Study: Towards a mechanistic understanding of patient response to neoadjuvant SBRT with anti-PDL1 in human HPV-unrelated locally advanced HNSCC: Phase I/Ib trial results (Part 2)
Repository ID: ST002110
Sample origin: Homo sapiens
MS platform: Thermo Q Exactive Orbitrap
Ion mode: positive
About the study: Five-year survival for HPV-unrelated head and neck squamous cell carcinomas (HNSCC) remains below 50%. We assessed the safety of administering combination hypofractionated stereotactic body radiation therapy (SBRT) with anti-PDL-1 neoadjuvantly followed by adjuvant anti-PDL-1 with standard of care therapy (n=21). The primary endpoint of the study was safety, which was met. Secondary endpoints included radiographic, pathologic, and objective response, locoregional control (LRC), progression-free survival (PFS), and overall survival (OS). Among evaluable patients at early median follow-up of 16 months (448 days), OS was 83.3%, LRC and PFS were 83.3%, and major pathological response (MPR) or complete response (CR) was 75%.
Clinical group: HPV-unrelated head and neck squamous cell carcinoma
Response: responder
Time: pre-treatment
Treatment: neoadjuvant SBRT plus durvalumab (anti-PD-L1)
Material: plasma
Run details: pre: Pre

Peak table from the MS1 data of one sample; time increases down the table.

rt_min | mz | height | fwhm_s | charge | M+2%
1.89 | 142.123 | 7.1e4 | 6 | - | -
1.89 | 331.061 | 5.2e4 | 2 | - | -
1.89 | 115.073 | 5.0e4 | 3 | - | -
1.89 | 527.135 | 3.9e5 | 1 | 1 | -
1.89 | 332.057 | 3.5e5 | 2 | 1 | -
1.89 | 626.353 | 3.0e5 | 2 | 1 | -
1.89 | 282.169 | 2.9e5 | 2 | 1 | -
1.89 | 771.419 | 2.8e5 | 1 | - | -
1.89 | 339.052 | 2.7e5 | 1 | - | -
1.89 | 294.028 | 2.4e5 | 2 | - | -
1.89 | 260.128 | 1.6e5 | 2 | - | -
1.89 | 237.111 | 1.5e5 | 2 | - | -
1.89 | 293.031 | 1.5e5 | 2 | - | -
1.89 | 526.140 | 1.2e5 | 1 | - | -
1.89 | 332.034 | 1.2e5 | 2 | - | -
1.89 | 448.254 | 1.1e5 | 2 | - | -
1.89 | 291.031 | 1.1e5 | 1 | - | -
1.89 | 185.115 | 1.0e5 | 3 | - | -
1.89 | 237.185 | 9.9e4 | 2 | - | -
1.89 | 391.071 | 9.8e4 | 1 | - | -
1.89 | 262.037 | 9.4e4 | 1 | - | -
1.89 | 297.170 | 7.5e4 | 2 | - | -
1.89 | 456.332 | 6.1e4 | 1 | - | -
1.89 | 368.082 | 6.0e4 | 2 | - | -
1.89 | 93.070 | 5.0e4 | 2 | - | -
1.90 | 582.113 | 3.2e5 | 2 | 1 | -
1.90 | 562.249 | 3.1e5 | 2 | - | -
1.90 | 275.067 | 2.2e5 | 2 | - | -
1.90 | 377.080 | 1.6e5 | 2 | - | -
1.90 | 517.180 | 8.0e4 | 1 | - | -
1.90 | 527.212 | 7.2e4 | 1 | - | -
1.90 | 523.070 | 5.5e4 | 1 | - | -
1.91 | 290.268 | 4.2e5 | 2 | - | -
1.91 | 252.123 | 4.2e5 | 2 | - | -
1.91 | 342.263 | 3.7e5 | 2 | 1 | -
1.91 | 301.284 | 3.4e5 | 2 | - | -
1.91 | 117.070 | 3.2e5 | 2 | - | -
1.91 | 317.099 | 2.7e5 | 1 | - | -
1.91 | 516.155 | 2.6e5 | 1 | - | -
1.91 | 545.212 | 2.5e5 | 2 | - | -
1.91 | 147.080 | 2.5e5 | 2 | - | -
1.91 | 277.106 | 2.0e5 | 1 | - | -
1.91 | 177.091 | 1.8e5 | 1 | - | -
1.91 | 223.132 | 1.7e5 | 1 | - | -
1.91 | 249.185 | 1.6e5 | 2 | - | -
1.91 | 173.096 | 1.5e5 | 2 | - | -
1.91 | 318.300 | 1.3e5 | 1 | - | -
1.91 | 119.085 | 1.3e5 | 2 | - | -
1.91 | 285.290 | 1.2e5 | 1 | - | -
1.91 | 246.149 | 1.1e5 | 1 | - | -
1.91 | 123.964 | 7.7e4 | 6 | - | -
1.91 | 480.212 | 7.3e4 | 2 | - | -
1.91 | 834.600 | 6.8e4 | 7 | - | -
1.91 | 397.324 | 5.4e4 | 3 | - | -
1.91 | 149.060 | 4.5e4 | 4 | - | -
1.91 | 101.071 | 4.8e5 | 11 | - | -
1.91 | 810.600 | 4.4e5 | 6 | - | -
1.91 | 445.258 | 3.9e5 | 1 | - | -
1.91 | 402.131 | 3.6e5 | 1 | 1 | -
1.91 | 363.099 | 3.6e5 | 1 | - | -
1.91 | 427.247 | 3.5e5 | 1 | - | -
1.91 | 276.089 | 3.0e5 | 1 | - | -
1.91 | 363.216 | 2.7e5 | 1 | 1 | -
1.91 | 245.114 | 2.7e5 | 1 | - | -
1.91 | 105.042 | 2.1e5 | 5 | - | -
1.91 | 568.134 | 2.0e5 | 1 | - | -
1.91 | 277.086 | 1.9e5 | 1 | - | -
1.91 | 731.605 | 1.5e5 | 6 | - | -
1.91 | 318.078 | 1.5e5 | 1 | - | -
1.91 | 516.316 | 1.5e5 | 2 | - | -
1.91 | 186.131 | 1.5e5 | 2 | - | -
1.91 | 785.652 | 1.2e5 | 5 | - | -
1.91 | 278.084 | 1.2e5 | 2 | - | -
1.91 | 646.415 | 1.1e5 | 2 | - | -
1.91 | 386.290 | 1.0e5 | 1 | - | -
1.91 | 263.035 | 9.3e4 | 1 | - | -
1.91 | 321.076 | 8.6e4 | 1 | - | -
1.91 | 734.568 | 8.6e4 | 1 | - | -
1.91 | 510.391 | 7.6e4 | 6 | - | -
1.91 | 217.984 | 5.2e4 | 4 | - | -
1.92 | 184.073 | 2.9e5 | 4 | - | -
1.92 | 499.347 | 2.9e5 | 4 | - | -
1.92 | 257.226 | 2.7e5 | 1 | - | -
1.92 | 482.323 | 2.0e5 | 8 | - | -
1.92 | 531.233 | 1.8e5 | 1 | - | -
1.92 | 98.984 | 1.7e5 | 2 | - | -
1.92 | 140.011 | 1.7e5 | 3 | - | -
1.92 | 95.060 | 1.7e5 | 10 | - | -
1.92 | 813.683 | 1.6e5 | 6 | 1 | -
1.92 | 272.258 | 1.6e5 | 1 | - | -
1.92 | 200.164 | 1.1e5 | 2 | - | -
1.92 | 387.696 | 9.6e4 | 2 | - | -
1.92 | 789.617 | 9.0e4 | 5 | - | -
1.92 | 125.000 | 8.9e4 | 3 | - | -
1.92 | 129.958 | 7.1e4 | 4 | - | -
1.92 | 132.055 | 5.6e4 | 7 | - | -
1.92 | 382.271 | 4.2e4 | 3 | - | -
1.92 | 85.078 | 3.7e4 | 2 | - | -
1.92 | 524.798 | 2.6e5 | 3 | 2 | -
1.92 | 368.279 | 2.0e5 | 1 | - | -
1.92 | 376.096 | 1.8e5 | 2 | - | -
1.92 | 131.962 | 9.5e4 | 5 | - | -
1.92 | 133.033 | 8.9e4 | 4 | - | -
1.92 | 508.375 | 5.7e4 | 4 | - | -
1.92 | 200.237 | 5.5e4 | 1 | - | -
1.92 | 185.007 | 5.5e4 | 4 | - | -
1.92 | 600.261 | 5.2e4 | 2 | - | -
1.92 | 350.015 | 3.9e4 | 5 | - | -
1.93 | 226.180 | 3.5e5 | 2 | 1 | -
1.93 | 344.279 | 2.1e5 | 2 | - | -
1.93 | 483.342 | 2.0e5 | 2 | - | -
1.93 | 318.160 | 1.8e5 | 3 | - | -
1.93 | 255.206 | 1.2e5 | 3 | - | -
1.93 | 589.233 | 1.1e5 | 3 | - | -
1.93 | 398.180 | 7.8e4 | 1 | - | -
1.93 | 841.341 | 6.4e4 | 4 | - | -
1.93 | 127.075 | 4.0e4 | 3 | - | -
1.93 | 113.517 | 3.3e5 | 1 | - | -
1.93 | 171.149 | 2.9e5 | 3 | - | -
1.93 | 244.190 | 2.6e5 | 2 | - | -
1.93 | 189.980 | 2.1e5 | 1 | - | -
1.93 | 318.657 | 1.7e5 | 3 | 2 | -
1.93 | 114.516 | 1.4e5 | 2 | - | -
1.93 | 961.649 | 3.6e4 | 2 | - | -
1.94 | 344.014 | 4.9e4 | 2 | - | -
1.95 | 297.146 | 4.7e5 | 3 | - | -
1.95 | 317.659 | 3.6e5 | 3 | - | -
1.95 | 160.996 | 2.1e5 | 5 | - | -
1.95 | 112.519 | 1.3e5 | 3 | - | -
1.95 | 599.262 | 1.1e5 | 3 | - | -
1.95 | 474.232 | 1.1e5 | 1 | - | -
1.95 | 269.125 | 1.1e5 | 2 | - | -
1.95 | 231.251 | 9.3e4 | 2 | - | -
1.95 | 525.800 | 8.2e4 | 4 | 2 | -
1.95 | 590.233 | 8.1e4 | 3 | 1 | -
1.95 | 588.236 | 8.0e4 | 3 | - | -
1.95 | 214.253 | 7.2e4 | 2 | - | -
1.95 | 401.263 | 6.2e4 | 4 | - | -
1.95 | 145.023 | 6.2e4 | 3 | - | -
1.95 | 408.247 | 5.8e4 | 2 | 2 | -
1.95 | 144.934 | 5.4e4 | 5 | - | -
1.95 | 145.127 | 5.2e4 | 5 | - | -
1.95 | 237.020 | 4.2e4 | 3 | - | -
1.95 | 773.587 | 4.1e4 | 2 | - | -
1.95 | 158.998 | 4.0e5 | 5 | - | -
1.95 | 811.604 | 2.3e5 | 6 | 1 | 18
1.95 | 264.170 | 1.8e5 | 2 | - | -
1.95 | 558.261 | 1.4e5 | 4 | - | -
1.95 | 484.290 | 1.1e5 | 2 | - | -
1.95 | 343.285 | 1.1e5 | 2 | 2 | -
1.95 | 768.589 | 1.1e5 | 3 | 1 | -
1.95 | 812.671 | 6.6e4 | 4 | - | -
1.95 | 145.029 | 6.5e4 | 2 | - | -
1.95 | 171.993 | 6.2e4 | 3 | - | -
1.95 | 227.200 | 5.9e4 | 3 | - | -
1.95 | 717.589 | 5.8e4 | 2 | - | -
1.95 | 782.566 | 5.8e4 | 5 | - | -
1.95 | 352.291 | 5.4e4 | 2 | - | -
1.95 | 400.764 | 5.2e4 | 4 | - | -
1.95 | 141.989 | 4.9e4 | 5 | - | -
1.95 | 133.960 | 4.9e4 | 2 | - | -
1.95 | 188.978 | 4.5e4 | 4 | - | -
1.95 | 790.621 | 3.9e4 | 2 | - | -
1.96 | 370.295 | 2.1e5 | 1 | 1 | -
1.96 | 82.998 | 5.4e4 | 8 | - | -
1.96 | 808.583 | 4.9e4 | 3 | - | -
1.96 | 134.530 | 3.8e4 | 4 | - | -
1.96 | 118.527 | 3.1e4 | 3 | - | -
1.96 | 302.305 | 1.4e5 | 2 | - | -
1.96 | 772.584 | 1.2e5 | 4 | - | -
1.96 | 478.328 | 9.8e4 | 3 | - | -
1.96 | 732.609 | 9.0e4 | 5 | - | -
1.96 | 639.337 | 8.4e4 | 2 | - | -
1.96 | 656.363 | 6.8e4 | 1 | - | -
1.96 | 481.113 | 6.5e4 | 2 | - | -
1.96 | 144.931 | 6.3e4 | 3 | - | -
1.96 | 836.612 | 6.1e4 | 5 | - | -
1.96 | 140.996 | 6.1e4 | 1 | - | -
1.96 | 655.913 | 5.9e4 | 4 | 2 | -
1.96 | 742.574 | 5.9e4 | 3 | - | -
1.96 | 510.355 | 5.2e4 | 4 | - | -
1.96 | 401.763 | 5.0e4 | 2 | - | -
1.96 | 145.030 | 4.6e4 | 2 | - | -
1.96 | 123.117 | 4.3e4 | 2 | - | -
1.96 | 746.605 | 4.1e4 | 2 | - | -
1.96 | 781.554 | 3.7e4 | 3 | - | -
1.96 | 483.326 | 3.1e4 | 3 | - | -
1.97 | 181.086 | 3.3e5 | 1 | - | -
1.97 | 161.132 | 2.0e5 | 1 | - | -
1.97 | 544.336 | 1.9e5 | 3 | 1 | -
1.97 | 729.590 | 1.1e5 | 6 | - | -
1.97 | 811.667 | 1.1e5 | 6 | - | -
1.97 | 310.154 | 1.0e5 | 1 | - | -
1.97 | 405.151 | 8.6e4 | 2 | - | -
1.97 | 289.640 | 8.5e4 | 2 | - | -
1.97 | 759.635 | 8.2e4 | 3 | - | -
1.97 | 241.107 | 6.8e4 | 1 | - | -
1.97 | 261.075 | 6.2e4 | 2 | - | -
1.97 | 213.196 | 6.1e4 | 3 | - | -
1.97 | 538.307 | 5.9e4 | 3 | - | -
